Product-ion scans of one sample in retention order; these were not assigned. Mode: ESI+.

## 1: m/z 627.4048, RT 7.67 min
peak_mz | 627.4034 | 591.3936 | 591.9007 | 131.0730 | 592.3969 | 117.0946 | 103.0784 | 132.0781 | 389.2487 | 233.1754 | 624.3739 | 175.1370 | 317.1850 | 293.1967
RA | 100 | 16 | 12 | 7 | 4 | 3 | 2 | 2 | 2 | 2 | 2 | 1 | 1 | 1

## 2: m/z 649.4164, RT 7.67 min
peak_mz | 649.4168 | 613.4020 | 613.9037 | 131.0744 | 335.2565 | 175.1376 | 614.4101 | 647.4474 | 103.0429 | 647.4064 | 117.0942 | 103.0800 | 646.3852 | 620.9121 | 115.0777 | 313.2038 | 233.1756 | 447.2919
RA | 100 | 9 | 6 | 5 | 4 | 3 | 3 | 2 | 2 | 2 | 2 | 1 | 1 | 1 | 1 | 1 | 1 | 1

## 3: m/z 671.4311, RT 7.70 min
peak_mz | 671.4296 | 348.2910 | 175.1371 | 117.0945 | 635.4146 | 642.4237 | 565.3233 | 131.0750 | 642.9287 | 391.1916 | 507.2786 | 449.2366 | 279.2308 | 623.3582 | 635.9268 | 103.0441 | 87.0489 | 233.1775
RA | 100 | 5 | 4 | 3 | 3 | 2 | 2 | 2 | 1 | 1 | 1 | 1 | 1 | 1 | 1 | 1 | 1 | 1

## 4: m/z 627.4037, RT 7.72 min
peak_mz | 627.4033 | 175.1353 | 591.3905 | 598.3994 | 361.1874 | 117.0953 | 131.0726 | 103.0429 | 477.2669 | 233.1765 | 419.2273 | 535.3141 | 591.8950 | 108.0915 | 157.1263 | 313.1998 | 598.8997 | 389.2543
RA | 100 | 2 | 2 | 2 | 2 | 2 | 2 | 2 | 1 | 1 | 1 | 1 | 1 | 1 | 1 | 1 | 1 | 1

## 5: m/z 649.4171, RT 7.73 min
peak_mz | 649.4147 | 117.0958 | 620.4133 | 175.1354 | 620.9126 | 613.4050 | 647.4135 | 131.0756 | 103.0463 | 463.2538 | 405.2086 | 447.2977 | 233.1791 | 579.3425 | 638.3885 | 99.0835 | 157.1279 | 471.3816
RA | 100 | 3 | 2 | 2 | 2 | 2 | 2 | 2 | 2 | 2 | 2 | 1 | 1 | 1 | 1 | 1 | 1 | 1

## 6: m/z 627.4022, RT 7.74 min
peak_mz | 627.4027 | 117.0947 | 598.3971 | 598.8972 | 175.1363 | 131.0741 | 361.1867 | 87.0477 | 591.3951 | 477.2638 | 535.3109 | 593.3483 | 419.2259 | 157.1254 | 103.0424 | 115.0784 | 591.8855 | 157.1059
RA | 100 | 3 | 2 | 2 | 2 | 2 | 2 | 1 | 1 | 1 | 1 | 1 | 1 | 1 | 1 | 1 | 1 | 1

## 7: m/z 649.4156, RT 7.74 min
peak_mz | 649.4149 | 117.0945 | 620.4078 | 471.3846 | 103.0433 | 389.2514 | 647.4163 | 405.2124 | 131.0721 | 579.3403 | 521.2981 | 637.3780 | 613.8842 | 175.1354 | 331.2134 | 620.9084 | 289.1287 | 255.1574
RA | 100 | 3 | 3 | 3 | 2 | 2 | 2 | 2 | 2 | 2 | 2 | 2 | 2 | 2 | 2 | 1 | 1 | 1

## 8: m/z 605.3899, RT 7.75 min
peak_mz | 605.3895 | 165.0949 | 117.0959 | 576.3896 | 375.1992 | 175.1365 | 433.2444 | 491.2823 | 233.1780 | 108.0905 | 569.3757 | 99.0854 | 313.2069 | 157.1276 | 602.0572 | 576.8903 | 569.8804 | 549.3276
RA | 100 | 6 | 2 | 2 | 2 | 2 | 2 | 2 | 1 | 1 | 1 | 1 | 1 | 1 | 1 | 1 | 1 | 1

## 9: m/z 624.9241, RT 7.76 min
peak_mz | 117.0952 | 622.0338 | 598.4018 | 621.4257 | 233.1772 | 593.3485 | 175.1363 | 361.1878 | 621.9147 | 477.2619 | 103.0416 | 99.0836 | 419.2280 | 598.8997 | 131.0722 | 623.0359 | 535.3164 | 591.8925
RA | 100 | 68 | 54 | 53 | 44 | 43 | 43 | 40 | 39 | 36 | 34 | 30 | 28 | 28 | 26 | 25 | 24 | 22

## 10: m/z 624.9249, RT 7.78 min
peak_mz | 622.0291 | 175.1372 | 117.0954 | 621.4276 | 593.3561 | 103.0436 | 598.4014 | 419.2289 | 361.1878 | 621.9213 | 131.0757 | 598.9056 | 233.1760 | 147.0692 | 540.0107 | 115.0803 | 331.2104 | 535.3113
RA | 100 | 83 | 79 | 67 | 46 | 41 | 39 | 39 | 38 | 37 | 34 | 34 | 34 | 33 | 33 | 27 | 27 | 26

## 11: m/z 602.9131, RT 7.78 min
peak_mz | 117.0948 | 175.1348 | 165.0947 | 317.1630 | 576.3871 | 576.8876 | 599.4011 | 549.3239 | 103.0424 | 491.2806 | 375.1979 | 433.2427 | 601.3392 | 233.1773 | 131.0729 | 115.0798 | 299.1556 | 447.2940
RA | 100 | 99 | 96 | 68 | 66 | 63 | 61 | 58 | 54 | 50 | 49 | 48 | 36 | 35 | 34 | 32 | 32 | 31

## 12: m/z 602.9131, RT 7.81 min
peak_mz | 117.0941 | 599.4022 | 599.9091 | 576.8900 | 576.3868 | 103.0452 | 165.0938 | 433.2374 | 569.3923 | 175.1378 | 491.2837 | 99.0838 | 233.1785 | 389.2501 | 157.1065 | 115.0781 | 601.3561 | 375.2014
RA | 100 | 89 | 82 | 71 | 65 | 60 | 54 | 51 | 46 | 45 | 43 | 37 | 37 | 36 | 35 | 35 | 34 | 34

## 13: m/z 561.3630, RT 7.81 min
peak_mz | 561.3634 | 525.3553 | 525.8583 | 526.3625 | 558.3606 | 558.6959 | 131.0751 | 558.0198 | 559.3671 | 117.0929 | 559.0303 | 233.1749 | 175.1404 | 559.3146 | 559.6479 | 346.1953
RA | 100 | 45 | 23 | 11 | 11 | 10 | 10 | 7 | 7 | 6 | 6 | 3 | 3 | 3 | 3 | 2

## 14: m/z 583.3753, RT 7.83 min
peak_mz | 583.3769 | 117.0946 | 554.3771 | 175.1358 | 389.2186 | 131.0748 | 554.8778 | 331.1835 | 331.2121 | 447.2530 | 528.6792 | 547.8615 | 528.3451 | 528.0135 | 99.0847 | 505.2984 | 547.3661 | 505.3337
RA | 100 | 3 | 3 | 2 | 2 | 2 | 2 | 1 | 1 | 1 | 1 | 1 | 1 | 1 | 1 | 1 | 1 | 1

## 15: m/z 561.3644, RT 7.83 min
peak_mz | 561.3647 | 525.3518 | 525.8522 | 558.3582 | 558.6896 | 558.0269 | 131.0735 | 559.3832 | 87.0484 | 526.3572 | 559.3431 | 117.0948 | 559.0276 | 389.2493 | 519.3078 | 313.2088
RA | 100 | 39 | 27 | 24 | 13 | 12 | 10 | 9 | 7 | 7 | 6 | 5 | 3 | 3 | 3 | 3

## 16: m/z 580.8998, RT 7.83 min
peak_mz | 554.3748 | 117.0963 | 547.3676 | 554.8751 | 505.2971 | 389.2181 | 131.0746 | 579.3411 | 447.2562 | 547.8674 | 331.1732 | 563.3471 | 578.3550 | 555.3829 | 233.1784 | 117.0591 | 175.1374 | 561.3384
RA | 100 | 71 | 57 | 52 | 49 | 40 | 40 | 36 | 33 | 32 | 31 | 29 | 29 | 28 | 28 | 25 | 25 | 25

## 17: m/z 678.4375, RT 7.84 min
peak_mz | 678.4354 | 131.0737 | 676.4171 | 642.4252 | 642.9236 | 643.4214 | 675.4103 | 175.1347 | 117.0960 | 115.0791 | 387.2320 | 403.2358
RA | 100 | 18 | 16 | 15 | 6 | 6 | 6 | 4 | 3 | 2 | 2 | 2

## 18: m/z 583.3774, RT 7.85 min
peak_mz | 583.3762 | 554.8792 | 554.3738 | 117.0960 | 563.3484 | 331.1708 | 233.1822 | 447.2594 | 175.1358 | 389.2155 | 389.2521 | 505.2990 | 547.8684 | 528.0108 | 117.0581 | 390.2218 | 175.0996 | 487.3232
RA | 100 | 4 | 4 | 3 | 2 | 2 | 2 | 2 | 2 | 1 | 1 | 1 | 1 | 1 | 1 | 1 | 1 | 1

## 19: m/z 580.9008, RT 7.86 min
peak_mz | 554.3773 | 554.8749 | 175.1358 | 577.3861 | 389.2159 | 447.2576 | 579.3670 | 389.2544 | 117.0948 | 313.1643 | 505.2993 | 331.2129 | 447.2959 | 555.3862 | 273.1734 | 448.2575 | 563.3426 | 233.1782
RA | 100 | 50 | 36 | 34 | 32 | 28 | 25 | 24 | 24 | 24 | 22 | 19 | 19 | 18 | 18 | 17 | 16 | 16

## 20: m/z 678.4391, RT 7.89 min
peak_mz | 678.4368 | 117.0959 | 175.1361 | 642.4293 | 676.4106 | 131.0753 | 233.1806 | 99.0836 | 649.4335 | 157.1082 | 255.1576 | 405.2106 | 649.9355 | 675.3999 | 642.9413 | 579.3372 | 637.3688 | 132.0800
RA | 100 | 6 | 5 | 4 | 4 | 3 | 3 | 2 | 2 | 2 | 2 | 2 | 2 | 1 | 1 | 1 | 1 | 1

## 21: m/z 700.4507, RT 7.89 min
peak_mz | 700.4512 | 117.0950 | 175.1354 | 664.4435 | 389.2522 | 233.1770 | 186.1297 | 131.0737 | 87.0484 | 391.1938 | 671.9499 | 623.3676 | 671.4459 | 157.1052 | 681.4117 | 157.1259 | 507.2842 | 698.4474
RA | 100 | 6 | 3 | 2 | 2 | 2 | 2 | 2 | 2 | 2 | 2 | 2 | 1 | 1 | 1 | 1 | 1 | 1

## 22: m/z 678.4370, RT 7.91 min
peak_mz | 678.4361 | 117.0956 | 175.1368 | 676.4285 | 637.3804 | 463.2497 | 233.1770 | 347.1747 | 186.1263 | 649.4293 | 579.3300 | 642.4204 | 313.2017 | 389.2545 | 255.1549 | 521.2923 | 505.3311 | 331.2122
RA | 100 | 5 | 3 | 2 | 2 | 2 | 2 | 2 | 2 | 1 | 1 | 1 | 1 | 1 | 1 | 1 | 1 | 1

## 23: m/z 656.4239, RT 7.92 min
peak_mz | 656.4232 | 117.0944 | 233.1781 | 389.2556 | 175.1351 | 535.3085 | 477.2676 | 620.4069 | 620.9120 | 651.3922 | 186.1281 | 313.1955 | 627.9277 | 87.0476 | 419.2271 | 361.1855 | 157.1232 | 593.3531
RA | 100 | 5 | 3 | 3 | 2 | 2 | 2 | 2 | 2 | 2 | 2 | 1 | 1 | 1 | 1 | 1 | 1 | 1

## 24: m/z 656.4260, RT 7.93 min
peak_mz | 656.4243 | 117.0948 | 627.4268 | 175.1374 | 651.3995 | 477.2694 | 157.1272 | 620.4185 | 593.3544 | 313.2029 | 419.2268 | 103.0441 | 389.2532 | 361.1847 | 99.0847 | 627.9183 | 131.0746 | 233.1780
RA | 100 | 4 | 3 | 2 | 2 | 2 | 2 | 2 | 2 | 2 | 2 | 1 | 1 | 1 | 1 | 1 | 1 | 1

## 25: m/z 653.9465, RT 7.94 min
peak_mz | 117.0948 | 627.4218 | 131.0743 | 103.0432 | 175.1354 | 651.4142 | 233.1789 | 157.1271 | 419.2297 | 593.3503 | 361.1861 | 650.4347 | 594.3549 | 87.0481 | 652.3945 | 477.2618 | 627.9264 | 535.3151
RA | 100 | 61 | 59 | 57 | 44 | 44 | 43 | 42 | 40 | 39 | 34 | 30 | 29 | 29 | 29 | 29 | 27 | 25

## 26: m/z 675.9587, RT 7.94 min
peak_mz | 117.0949 | 672.4520 | 672.9467 | 175.1365 | 233.1770 | 157.1071 | 103.0442 | 521.3002 | 131.0732 | 637.3742 | 649.9397 | 157.1258 | 405.2101 | 347.1731 | 579.3378 | 649.4257 | 115.0811 | 331.2128
RA | 100 | 87 | 67 | 65 | 55 | 52 | 47 | 44 | 41 | 36 | 36 | 35 | 33 | 32 | 30 | 25 | 25 | 24

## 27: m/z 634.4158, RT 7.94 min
peak_mz | 634.4119 | 117.0952 | 605.4125 | 598.3991 | 175.1375 | 103.0424 | 433.2493 | 337.2343 | 375.2017 | 233.1804 | 632.4496 | 491.2859 | 87.0505 | 353.2405 | 632.4216 | 605.9061 | 631.3843 | 631.4548
RA | 100 | 5 | 3 | 3 | 2 | 2 | 2 | 2 | 2 | 2 | 2 | 2 | 2 | 1 | 1 | 1 | 1 | 1

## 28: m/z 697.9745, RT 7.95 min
peak_mz | 694.4649 | 694.9666 | 693.9638 | 117.0936 | 695.4663 | 103.0427 | 175.1374 | 235.1203 | 671.4458 | 623.3701 | 671.9454 | 333.1599 | 186.1280 | 389.2560 | 624.3650 | 157.1250 | 664.9044 | 158.0797
RA | 100 | 49 | 29 | 27 | 17 | 16 | 16 | 15 | 14 | 11 | 9 | 9 | 9 | 8 | 8 | 8 | 8 | 7

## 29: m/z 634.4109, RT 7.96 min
peak_mz | 634.4108 | 117.0952 | 175.1362 | 607.3658 | 433.2477 | 337.2385 | 447.2980 | 605.4092 | 491.2835 | 605.9027 | 87.0484 | 131.0760 | 115.0792 | 375.1981 | 331.2101 | 549.3249 | 598.3981 | 313.2010
RA | 100 | 4 | 3 | 2 | 2 | 2 | 2 | 2 | 2 | 1 | 1 | 1 | 1 | 1 | 1 | 1 | 1 | 1

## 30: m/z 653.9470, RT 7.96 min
peak_mz | 117.0962 | 650.4333 | 175.1378 | 651.3942 | 103.0439 | 233.1776 | 361.1913 | 477.2633 | 652.3990 | 627.4243 | 535.3158 | 419.2307 | 593.3480 | 99.0854 | 389.2527 | 157.1237 | 650.9370 | 255.1594
RA | 100 | 86 | 75 | 55 | 45 | 42 | 42 | 40 | 37 | 37 | 34 | 33 | 31 | 30 | 29 | 28 | 28 | 28

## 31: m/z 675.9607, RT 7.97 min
peak_mz | 672.4528 | 117.0952 | 672.9536 | 175.1345 | 389.2522 | 642.4273 | 131.0732 | 87.0486 | 103.0431 | 233.1761 | 637.3796 | 673.4219 | 157.1260 | 521.2920 | 649.9357 | 649.4351 | 447.2940 | 673.4665
RA | 100 | 46 | 44 | 33 | 24 | 21 | 21 | 21 | 21 | 20 | 18 | 14 | 14 | 14 | 14 | 14 | 13 | 12

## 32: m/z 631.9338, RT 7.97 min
peak_mz | 117.0955 | 175.1385 | 433.2428 | 99.0847 | 233.1761 | 607.3655 | 605.9093 | 605.4057 | 628.4088 | 630.3815 | 491.2816 | 549.3309 | 317.1608 | 157.1063 | 628.9242 | 375.2048 | 103.0434 | 115.0801
RA | 100 | 72 | 45 | 39 | 37 | 37 | 34 | 33 | 31 | 28 | 28 | 27 | 27 | 25 | 24 | 23 | 22 | 21

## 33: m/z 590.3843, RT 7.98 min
peak_mz | 590.3859 | 554.3757 | 554.8759 | 555.3693 | 131.0738 | 175.1371 | 555.8737 | 505.3463 | 389.2519 | 117.0925 | 447.2983 | 233.1772 | 403.2436 | 345.1927 | 587.4063 | 327.1809
RA | 100 | 43 | 26 | 11 | 5 | 4 | 4 | 4 | 3 | 2 | 2 | 2 | 2 | 2 | 2 | 2

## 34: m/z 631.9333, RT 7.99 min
peak_mz | 175.1367 | 628.4226 | 117.0941 | 605.4066 | 103.0418 | 375.1988 | 433.2440 | 157.1270 | 491.2872 | 233.1777 | 607.3624 | 549.3238 | 630.3828 | 389.2524 | 628.9238 | 255.1579 | 161.0853 | 605.9067
RA | 100 | 92 | 91 | 68 | 60 | 59 | 48 | 41 | 38 | 35 | 35 | 35 | 31 | 30 | 30 | 25 | 24 | 23

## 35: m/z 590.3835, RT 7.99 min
peak_mz | 590.3826 | 554.3734 | 554.8784 | 555.3786 | 131.0737 | 117.0965 | 533.0261 | 532.6915 | 447.2935 | 175.1359 | 403.2339 | 587.4022 | 389.2546 | 331.2128 | 533.3569 | 553.3850 | 461.2747 | 519.3300
RA | 100 | 38 | 21 | 8 | 8 | 4 | 4 | 4 | 3 | 3 | 2 | 2 | 2 | 2 | 2 | 2 | 2 | 2

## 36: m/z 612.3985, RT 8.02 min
peak_mz | 612.3964 | 117.0945 | 583.3945 | 583.8922 | 233.1767 | 505.2967 | 447.2561 | 157.1057 | 131.0754 | 389.2170 | 371.2438 | 545.3650 | 132.0765 | 87.0486 | 552.3694 | 609.3718 | 115.0770 | 331.1723
RA | 100 | 5 | 4 | 2 | 2 | 2 | 2 | 1 | 1 | 1 | 1 | 1 | 1 | 1 | 1 | 1 | 1 | 1

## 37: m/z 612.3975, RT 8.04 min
peak_mz | 612.3966 | 117.0952 | 583.8939 | 583.3931 | 175.1378 | 447.2570 | 117.0585 | 131.0741 | 389.2157 | 389.2517 | 505.2990 | 447.2951 | 87.0482 | 563.3442 | 81.0362 | 584.3983 | 118.0614 | 331.1743
RA | 100 | 4 | 3 | 3 | 3 | 3 | 3 | 2 | 2 | 2 | 2 | 2 | 2 | 1 | 1 | 1 | 1 | 1

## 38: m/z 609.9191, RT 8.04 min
peak_mz | 117.0948 | 583.3934 | 583.9000 | 175.1369 | 447.2602 | 505.3025 | 313.2039 | 233.1759 | 563.3422 | 115.0797 | 117.0570 | 389.2166 | 131.0764 | 331.2122 | 608.3684 | 606.7346 | 279.2385 | 607.3917
RA | 100 | 86 | 83 | 66 | 55 | 49 | 46 | 44 | 39 | 38 | 37 | 34 | 32 | 28 | 27 | 27 | 27 | 24

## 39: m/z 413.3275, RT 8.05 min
peak_mz | 413.3255 | 149.0991 | 151.0769 | 191.1111 | 205.1235 | 150.1000 | 189.1256 | 175.1142 | 165.0924 | 203.1495
RA | 100 | 34 | 17 | 7 | 6 | 5 | 5 | 4 | 4 | 4

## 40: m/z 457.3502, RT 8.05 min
peak_mz | 457.3525 | 165.0947 | 95.0896 | 177.0920 | 205.1262 | 149.0992 | 203.1122 | 191.1092 | 161.1369 | 166.1000 | 135.1195
RA | 100 | 20 | 6 | 5 | 4 | 4 | 4 | 4 | 4 | 4 | 3

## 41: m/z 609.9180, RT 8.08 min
peak_mz | 117.0944 | 583.3959 | 606.4174 | 233.1774 | 389.2178 | 563.3391 | 583.9061 | 606.9098 | 607.3742 | 326.2163 | 331.1772 | 505.3001 | 447.2597 | 175.1351 | 291.2200 | 325.2091 | 608.3715 | 157.1095
RA | 100 | 85 | 66 | 62 | 60 | 59 | 57 | 56 | 50 | 46 | 42 | 40 | 37 | 32 | 32 | 30 | 29 | 28

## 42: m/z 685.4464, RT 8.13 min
peak_mz | 685.4442 | 117.0948 | 175.1355 | 535.3111 | 651.3987 | 419.2261 | 233.1745 | 157.1049 | 389.2534 | 477.2700 | 361.1854 | 447.2938 | 656.4355 | 186.1257 | 313.1994 | 115.0784 | 331.2108 | 103.0420
RA | 100 | 4 | 3 | 3 | 3 | 2 | 2 | 2 | 2 | 2 | 2 | 2 | 2 | 1 | 1 | 1 | 1 | 1

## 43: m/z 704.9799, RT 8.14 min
peak_mz | 117.0943 | 175.1375 | 701.4711 | 701.9692 | 521.2930 | 389.2566 | 313.2020 | 115.0788 | 405.2148 | 637.3764 | 233.1770 | 579.3322 | 87.0477 | 695.4123 | 103.0440 | 157.1066 | 678.4504 | 157.1261
RA | 100 | 83 | 58 | 43 | 42 | 40 | 39 | 38 | 37 | 36 | 35 | 33 | 33 | 32 | 30 | 29 | 28 | 25

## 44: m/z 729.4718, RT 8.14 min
peak_mz | 729.4698 | 117.0958 | 175.1369 | 233.1777 | 99.0853 | 565.3223 | 157.1075 | 449.2477 | 87.0487 | 131.0740 | 157.1254 | 313.2011 | 115.0795 | 505.3372 | 681.4090 | 389.2516 | 186.1272 | 623.3539
RA | 100 | 6 | 6 | 4 | 3 | 3 | 3 | 2 | 2 | 2 | 2 | 2 | 2 | 2 | 2 | 2 | 2 | 2

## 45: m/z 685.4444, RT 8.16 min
peak_mz | 685.4440 | 117.0947 | 175.1360 | 233.1784 | 593.3539 | 389.2579 | 447.2925 | 313.2019 | 535.3145 | 186.1273 | 103.0424 | 477.2657 | 361.1882 | 651.3979 | 331.2129 | 656.4487 | 419.2293 | 429.2826
RA | 100 | 4 | 4 | 3 | 2 | 2 | 2 | 2 | 2 | 2 | 2 | 2 | 1 | 1 | 1 | 1 | 1 | 1

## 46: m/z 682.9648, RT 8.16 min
peak_mz | 117.0941 | 175.1364 | 679.4631 | 679.9506 | 233.1794 | 419.2292 | 447.2955 | 115.0786 | 477.2630 | 103.0433 | 656.9388 | 651.3861 | 361.1860 | 389.2567 | 680.4480 | 313.1985 | 535.3088 | 593.3452
RA | 100 | 91 | 88 | 67 | 66 | 58 | 56 | 54 | 40 | 39 | 39 | 37 | 36 | 36 | 36 | 30 | 30 | 26

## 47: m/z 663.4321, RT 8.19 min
peak_mz | 663.4305 | 117.0949 | 175.1362 | 433.2422 | 661.4540 | 447.2941 | 634.4296 | 233.1800 | 375.1993 | 549.3242 | 103.0418 | 608.3708 | 634.9344 | 389.2526 | 313.2027 | 505.3392 | 255.1582 | 115.0788
RA | 100 | 5 | 4 | 2 | 2 | 2 | 2 | 2 | 2 | 2 | 2 | 2 | 1 | 1 | 1 | 1 | 1 | 1

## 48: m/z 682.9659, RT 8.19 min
peak_mz | 679.4595 | 651.3951 | 679.9576 | 175.1365 | 117.0952 | 419.2253 | 535.3066 | 157.1256 | 87.0490 | 680.4500 | 103.0435 | 593.3530 | 656.4434 | 389.2490 | 313.2051 | 115.0789 | 505.3383 | 108.0881
RA | 100 | 43 | 35 | 33 | 26 | 22 | 22 | 19 | 19 | 18 | 18 | 17 | 17 | 16 | 16 | 15 | 15 | 14

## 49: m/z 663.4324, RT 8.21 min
peak_mz | 663.4321 | 117.0944 | 175.1360 | 375.2040 | 661.4544 | 634.4316 | 233.1784 | 634.9267 | 491.2854 | 660.4262 | 389.2510 | 607.3683 | 131.0726 | 103.0416 | 549.3262 | 99.0839 | 157.1257 | 186.1305
RA | 100 | 4 | 4 | 3 | 3 | 2 | 2 | 2 | 2 | 2 | 2 | 2 | 2 | 1 | 1 | 1 | 1 | 1

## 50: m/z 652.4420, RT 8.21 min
peak_mz | 649.4090 | 648.9169 | 117.0950 | 650.4236 | 649.9243 | 549.3311 | 313.2013 | 103.0417 | 607.3650 | 619.4035 | 649.4805 | 175.1371 | 619.9103 | 433.2452 | 389.2552 | 233.1793 | 108.0900 | 650.0837
RA | 100 | 96 | 88 | 78 | 48 | 46 | 45 | 44 | 41 | 39 | 38 | 37 | 36 | 32 | 30 | 27 | 27 | 27

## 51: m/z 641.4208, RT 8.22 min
peak_mz | 641.4192 | 117.0953 | 175.1360 | 612.4158 | 612.9129 | 115.0780 | 563.3478 | 389.2462 | 605.4103 | 131.0767 | 233.1762 | 621.3886 | 447.2578 | 389.2182 | 581.3710 | 157.1104 | 331.1776 | 291.2199
RA | 100 | 7 | 5 | 3 | 3 | 3 | 3 | 2 | 2 | 2 | 2 | 2 | 2 | 2 | 2 | 2 | 2 | 1

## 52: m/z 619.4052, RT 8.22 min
peak_mz | 619.4060 | 583.3948 | 583.8924 | 131.0756 | 337.2409 | 117.0946 | 584.3961 | 617.3970 | 616.3868 | 133.0911 | 481.3713 | 617.3587 | 519.3133 | 389.2549
RA | 100 | 43 | 22 | 13 | 11 | 10 | 10 | 7 | 7 | 5 | 4 | 4 | 4 | 3

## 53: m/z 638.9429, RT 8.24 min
peak_mz | 612.4167 | 117.0959 | 447.2620 | 389.2194 | 117.0588 | 635.4193 | 636.0732 | 175.1367 | 157.1262 | 233.1763 | 505.2995 | 637.4055 | 612.9202 | 621.3884 | 581.3779 | 613.4229 | 581.7241 | 635.7350
RA | 100 | 99 | 56 | 44 | 44 | 41 | 40 | 39 | 39 | 37 | 35 | 35 | 34 | 31 | 28 | 27 | 25 | 25

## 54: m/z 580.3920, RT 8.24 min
peak_mz | 117.0952 | 389.2520 | 505.3292 | 447.2946 | 331.2104 | 175.1361 | 87.0502 | 99.0848 | 563.3785 | 108.0897 | 313.2094 | 445.2823 | 539.3156 | 186.1275 | 461.2702 | 177.1192 | 131.0729 | 233.1811
RA | 100 | 96 | 78 | 73 | 57 | 56 | 50 | 48 | 41 | 39 | 39 | 36 | 35 | 34 | 32 | 31 | 30 | 30

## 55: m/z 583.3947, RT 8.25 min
peak_mz | 583.3954 | 389.2503 | 117.0966 | 447.2933 | 484.2978 | 175.1368 | 331.2071 | 313.2008 | 506.3402 | 505.3310 | 581.3482 | 448.3011 | 131.0769 | 539.3044 | 581.0094 | 429.2824 | 330.8841 | 513.8258
RA | 100 | 9 | 7 | 7 | 5 | 5 | 5 | 5 | 5 | 4 | 4 | 4 | 4 | 3 | 3 | 3 | 3 | 2

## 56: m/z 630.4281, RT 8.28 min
peak_mz | 117.0945 | 447.2672 | 117.0594 | 389.2164 | 621.3851 | 175.1355 | 627.4268 | 563.3477 | 626.8967 | 590.8843 | 505.2976 | 115.0774 | 233.1781 | 108.0906 | 628.4155 | 448.2610 | 506.3065 | 449.2738
RA | 100 | 86 | 79 | 76 | 72 | 71 | 68 | 64 | 63 | 52 | 51 | 49 | 38 | 38 | 36 | 34 | 34 | 33

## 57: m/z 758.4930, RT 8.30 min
peak_mz | 758.4930 | 117.0953 | 175.1370 | 681.4061 | 157.1078 | 447.2956 | 739.4494 | 186.1277 | 233.1782 | 623.3645 | 391.1965 | 565.3149 | 389.2538 | 99.0850 | 313.2008 | 505.3356 | 157.1256 | 507.2823
RA | 100 | 7 | 4 | 4 | 3 | 3 | 3 | 3 | 3 | 2 | 2 | 2 | 2 | 2 | 2 | 2 | 2 | 2

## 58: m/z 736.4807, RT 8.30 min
peak_mz | 736.4800 | 117.0966 | 175.1366 | 447.2945 | 389.2555 | 637.3786 | 521.2958 | 695.4191 | 313.2000 | 186.1280 | 463.2492 | 233.1776 | 157.1236 | 157.1069 | 99.0849 | 115.0791 | 103.0425 | 244.1687
RA | 100 | 8 | 4 | 3 | 3 | 3 | 2 | 2 | 2 | 2 | 2 | 2 | 2 | 2 | 2 | 2 | 2 | 1

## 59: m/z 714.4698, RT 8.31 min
peak_mz | 714.4669 | 117.0947 | 175.1370 | 651.3924 | 157.1261 | 103.0432 | 419.2270 | 389.2500 | 709.4374 | 593.3475 | 477.2646 | 87.0477 | 535.3136 | 447.2983 | 99.0845 | 186.1269 | 685.4586 | 147.0690
RA | 100 | 5 | 4 | 3 | 3 | 2 | 2 | 2 | 2 | 2 | 2 | 2 | 2 | 2 | 2 | 2 | 2 | 2

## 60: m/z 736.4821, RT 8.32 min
peak_mz | 736.4794 | 117.0951 | 175.1369 | 389.2527 | 186.1278 | 157.1259 | 233.1774 | 157.1062 | 563.3759 | 637.3732 | 103.0432 | 99.0844 | 347.1704 | 331.2123 | 447.2962 | 505.3355 | 695.4197 | 108.0901
RA | 100 | 7 | 4 | 3 | 3 | 3 | 2 | 2 | 2 | 2 | 2 | 2 | 2 | 2 | 2 | 2 | 2 | 2

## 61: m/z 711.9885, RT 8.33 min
peak_mz | 117.0949 | 175.1364 | 447.2942 | 186.1288 | 709.4378 | 233.1777 | 651.3924 | 103.0436 | 205.1112 | 593.3541 | 157.1250 | 710.4354 | 419.2318 | 361.1869 | 535.3146 | 477.2697 | 157.1066 | 99.0841
RA | 100 | 85 | 42 | 39 | 39 | 36 | 34 | 31 | 28 | 27 | 26 | 26 | 26 | 26 | 26 | 24 | 23 | 22

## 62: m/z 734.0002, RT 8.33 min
peak_mz | 117.0948 | 175.1376 | 730.4868 | 103.0423 | 233.1770 | 730.9952 | 695.4244 | 186.1268 | 637.3748 | 463.2547 | 389.2522 | 157.1071 | 115.0807 | 157.1255 | 447.2918 | 99.0843 | 347.1706 | 108.0908
RA | 100 | 90 | 66 | 42 | 40 | 33 | 31 | 30 | 30 | 29 | 29 | 27 | 27 | 25 | 23 | 23 | 21 | 21

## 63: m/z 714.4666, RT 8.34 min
peak_mz | 714.4668 | 175.1367 | 117.0956 | 651.3952 | 593.3500 | 709.4362 | 419.2280 | 186.1265 | 447.2938 | 103.0441 | 157.1252 | 389.2550 | 535.3138 | 157.1085 | 477.2739 | 87.0476 | 233.1788 | 505.3334
RA | 100 | 4 | 4 | 3 | 3 | 3 | 3 | 2 | 2 | 2 | 2 | 2 | 2 | 2 | 2 | 2 | 2 | 2

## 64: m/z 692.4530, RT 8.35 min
peak_mz | 692.4531 | 117.0946 | 175.1349 | 433.2429 | 375.2012 | 389.2515 | 665.4162 | 549.3261 | 157.1056 | 103.0447 | 447.2949 | 491.2789 | 87.0478 | 607.3698 | 505.3341 | 663.4464 | 689.4437 | 313.2005
RA | 100 | 4 | 3 | 2 | 2 | 2 | 2 | 2 | 2 | 2 | 2 | 2 | 2 | 2 | 2 | 2 | 1 | 1

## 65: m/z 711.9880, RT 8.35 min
peak_mz | 117.0950 | 175.1365 | 708.4744 | 651.3942 | 709.4464 | 447.2939 | 103.0427 | 233.1803 | 389.2578 | 115.0795 | 709.1322 | 477.2740 | 593.3498 | 157.1074 | 685.4656 | 419.2305 | 147.0703 | 708.9828
RA | 100 | 75 | 70 | 63 | 52 | 48 | 46 | 46 | 43 | 43 | 38 | 35 | 34 | 32 | 31 | 30 | 27 | 26

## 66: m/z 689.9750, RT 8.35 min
peak_mz | 117.0947 | 175.1367 | 686.4566 | 433.2411 | 157.1262 | 389.2536 | 233.1758 | 375.1998 | 103.0425 | 665.4197 | 186.1292 | 491.2824 | 663.4524 | 331.2112 | 115.0807 | 607.3718 | 313.1987 | 99.0856
RA | 100 | 63 | 46 | 43 | 41 | 38 | 35 | 32 | 26 | 25 | 24 | 24 | 24 | 24 | 23 | 22 | 21 | 21

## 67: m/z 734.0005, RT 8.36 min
peak_mz | 730.4920 | 730.9943 | 117.0945 | 175.1360 | 729.9932 | 695.4203 | 447.2933 | 233.1783 | 731.5025 | 186.1278 | 157.1278 | 389.2561 | 637.3767 | 87.0469 | 157.1072 | 99.0846 | 331.2119 | 115.0789
RA | 100 | 44 | 38 | 25 | 20 | 17 | 16 | 16 | 16 | 15 | 15 | 14 | 13 | 13 | 13 | 13 | 12 | 12

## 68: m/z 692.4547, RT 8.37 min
peak_mz | 692.4533 | 117.0946 | 175.1356 | 389.2541 | 665.4091 | 491.2863 | 607.3640 | 433.2422 | 549.3248 | 103.0441 | 233.1795 | 375.2003 | 331.2109 | 447.2914 | 663.4432 | 99.0841 | 313.1995 | 663.9578
RA | 100 | 5 | 3 | 3 | 3 | 2 | 2 | 2 | 2 | 2 | 2 | 2 | 2 | 2 | 1 | 1 | 1 | 1

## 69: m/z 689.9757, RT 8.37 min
peak_mz | 117.0958 | 175.1352 | 433.2421 | 665.4155 | 115.0798 | 686.4532 | 389.2547 | 447.2952 | 375.1985 | 157.1239 | 233.1790 | 313.2029 | 491.2872 | 505.3383 | 103.0417 | 607.3689 | 663.4431 | 549.3226
RA | 100 | 83 | 47 | 40 | 39 | 39 | 37 | 37 | 33 | 33 | 32 | 31 | 29 | 29 | 29 | 24 | 22 | 22

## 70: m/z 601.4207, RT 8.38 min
peak_mz | 447.2969 | 117.0947 | 389.2518 | 505.3384 | 599.6917 | 563.3820 | 175.1369 | 233.1788 | 133.0906 | 157.1055 | 331.2176 | 313.2007 | 599.0315 | 599.3738 | 157.1232 | 506.3337 | 487.3191 | 115.0811
RA | 100 | 99 | 94 | 67 | 62 | 48 | 47 | 35 | 33 | 31 | 30 | 29 | 28 | 28 | 27 | 26 | 25 | 25

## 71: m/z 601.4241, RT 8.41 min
peak_mz | 389.2528 | 175.1383 | 447.2935 | 117.0950 | 505.3353 | 597.3442 | 233.1823 | 331.2104 | 506.3329 | 513.3130 | 563.3809 | 313.2013 | 371.2386 | 448.2985 | 115.0803 | 599.6969 | 99.0856 | 571.3541
RA | 100 | 88 | 84 | 68 | 64 | 41 | 39 | 39 | 36 | 34 | 32 | 31 | 31 | 31 | 27 | 27 | 24 | 22

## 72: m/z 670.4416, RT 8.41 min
peak_mz | 670.4419 | 175.1377 | 117.0954 | 233.1790 | 447.2636 | 389.2185 | 505.2996 | 621.3867 | 641.9391 | 389.2538 | 641.4417 | 117.0584 | 99.0836 | 133.0903 | 313.2011 | 371.2444 | 563.3414 | 668.0706
RA | 100 | 5 | 4 | 3 | 3 | 3 | 3 | 3 | 2 | 2 | 2 | 2 | 2 | 2 | 2 | 2 | 2 | 2

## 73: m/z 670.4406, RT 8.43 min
peak_mz | 670.4405 | 117.0952 | 175.1366 | 641.4382 | 641.9362 | 389.2542 | 447.2614 | 621.3861 | 505.3047 | 563.3454 | 447.2911 | 505.3395 | 313.2032 | 117.0599 | 389.2244 | 186.1250 | 233.1809 | 115.0807
RA | 100 | 6 | 4 | 3 | 3 | 3 | 3 | 3 | 2 | 2 | 2 | 2 | 2 | 2 | 2 | 2 | 2 | 2

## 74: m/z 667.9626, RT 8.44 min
peak_mz | 664.7661 | 665.0992 | 665.4385 | 175.1373 | 117.0957 | 389.2187 | 641.4434 | 665.7630 | 641.9404 | 157.1219 | 563.3397 | 117.0597 | 447.2580 | 233.1777 | 389.2555 | 621.3862 | 115.0796 | 664.4595
RA | 100 | 85 | 74 | 61 | 56 | 41 | 35 | 34 | 32 | 31 | 29 | 27 | 27 | 25 | 25 | 23 | 22 | 22

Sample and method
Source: Mus musculus
Instrument: impact
Study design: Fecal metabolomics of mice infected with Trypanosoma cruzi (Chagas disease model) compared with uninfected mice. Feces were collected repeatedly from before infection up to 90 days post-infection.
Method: LC-MS C18 positive ESI, maXis Impact
Latitude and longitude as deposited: 32.84 N, 117.26 W
Material: feces
Treatment: Trypanosoma cruzi infection (CL+Luc)
Extract: 50% methanol
Health: Chagas disease (infected)
Infection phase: post
Time: day 24 post-infection
Repository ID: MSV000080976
